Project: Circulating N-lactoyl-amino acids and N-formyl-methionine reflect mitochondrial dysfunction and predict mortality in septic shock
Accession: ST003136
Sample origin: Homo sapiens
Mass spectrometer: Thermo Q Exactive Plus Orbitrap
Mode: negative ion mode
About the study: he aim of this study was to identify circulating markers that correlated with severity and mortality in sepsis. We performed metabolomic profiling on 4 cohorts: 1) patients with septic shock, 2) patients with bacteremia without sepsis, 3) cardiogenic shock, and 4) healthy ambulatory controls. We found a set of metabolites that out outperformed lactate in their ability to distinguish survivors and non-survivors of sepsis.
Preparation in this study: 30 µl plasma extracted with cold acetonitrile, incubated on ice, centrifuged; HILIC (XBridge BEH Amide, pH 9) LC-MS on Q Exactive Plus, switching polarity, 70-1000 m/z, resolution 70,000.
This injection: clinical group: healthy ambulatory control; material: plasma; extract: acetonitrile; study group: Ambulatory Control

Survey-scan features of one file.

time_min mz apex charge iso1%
5.29 315.042 3.7e6 1 12
5.29 166.013 3.5e6 - -
5.29 168.018 2.6e6 1 6
5.29 183.016 2.1e6 - -
5.29 154.966 1.6e6 - -
5.29 167.014 1.4e6 1 4
5.29 167.015 1.2e6 - -
5.29 167.029 1.1e6 - -
5.31 209.067 4.1e6 1 8
5.32 165.041 2.7e7 1 6
5.32 323.079 3.1e6 1 10
5.32 333.069 2.3e6 1 11
5.32 163.025 2.2e6 - -
5.32 303.058 2.1e6 1 11
5.32 116.929 1.4e6 - -
5.32 353.090 9.1e5 - -
5.34 135.030 5.9e7 - -
5.34 329.100 2.2e6 - -
5.34 249.024 1.4e6 1 8
5.34 147.030 1.3e6 1 5
5.34 191.020 1.3e6 1 8
5.34 129.019 9.8e5 1 7
5.34 75.009 9.4e5 - -
5.36 149.046 3.8e7 1 5
5.36 329.109 3.9e6 1 14
5.36 335.129 3.0e6 - -
5.36 373.126 2.1e6 - -
5.36 367.105 1.5e6 1 14
5.39 101.061 9.8e5 - -
5.41 83.025 1.3e6 - -
5.43 89.025 4.3e6 - -
5.43 74.024 1.4e6 - -
5.43 181.072 9.3e5 - -
5.43 119.017 9.1e5 - -
5.45 137.996 1.6e6 - -
5.46 142.975 2.4e6 1 6
5.46 158.970 2.4e6 - -
5.48 352.945 3.6e7 1 8
5.48 254.968 2.0e7 1 7
5.48 450.922 1.6e7 1 12
5.48 91.050 6.8e6 - -
5.48 139.976 6.8e6 1 4
5.48 548.899 5.6e6 1 14
5.48 310.935 5.3e6 1 7
5.48 88.040 4.0e6 - -
5.48 408.912 3.7e6 1 9
5.48 646.876 2.2e6 1 11
5.48 212.957 1.2e6 - -
5.48 686.811 9.9e5 1 15
5.48 335.930 9.7e5 1 8
5.50 156.991 3.8e8 1 4
5.50 506.888 1.5e6 1 12
5.50 228.028 1.1e6 - -
5.52 384.982 5.8e6 1 6
5.52 482.959 3.3e6 1 12
5.52 287.005 3.3e6 1 4
5.52 381.972 3.3e6 1 11
5.52 479.949 1.9e6 1 15
5.52 130.051 1.8e6 - -
5.52 283.995 1.7e6 1 7
5.52 580.935 1.2e6 - -
5.52 342.971 9.7e5 - -
5.54 91.051 8.5e7 1 0
5.54 189.028 6.1e7 1 2
5.54 186.017 3.3e7 1 6
5.54 218.054 2.1e7 1 4
5.54 221.064 1.9e7 - -
5.54 215.044 5.8e6 1 6
5.54 156.984 2.8e6 - -
5.54 156.996 2.2e6 - -
5.54 414.008 1.3e6 - -
5.54 223.062 1.2e6 - -
5.54 417.018 1.1e6 - -
5.54 173.054 9.1e5 - -
5.56 88.041 3.3e7 1 4
5.58 228.039 2.7e6 - -
5.58 137.996 1.8e6 1 5
5.58 91.059 1.7e6 - -
5.58 231.058 1.7e6 - -
5.58 133.081 1.4e6 - -
5.60 114.980 3.5e6 - -
5.60 158.970 2.7e6 1 4
5.60 294.903 2.1e6 1 6
5.60 392.880 1.2e6 1 11
5.62 119.017 1.7e6 1 5
5.62 83.025 1.4e6 1 4
5.62 179.038 1.1e6 - -
5.62 129.019 1.1e6 - -
5.64 165.040 1.7e7 1 5
5.64 173.093 9.0e6 1 7
5.64 216.028 4.6e6 1 7
5.64 248.065 2.2e6 - -
5.64 245.054 1.1e6 - -
5.66 118.051 6.9e7 1 4
5.66 195.051 6.8e6 1 6
5.66 275.065 5.7e6 1 9
5.66 229.176 5.6e6 1 9
5.66 220.119 4.4e6 1 11
5.66 135.030 3.2e6 - -
5.66 298.114 2.7e6 1 11
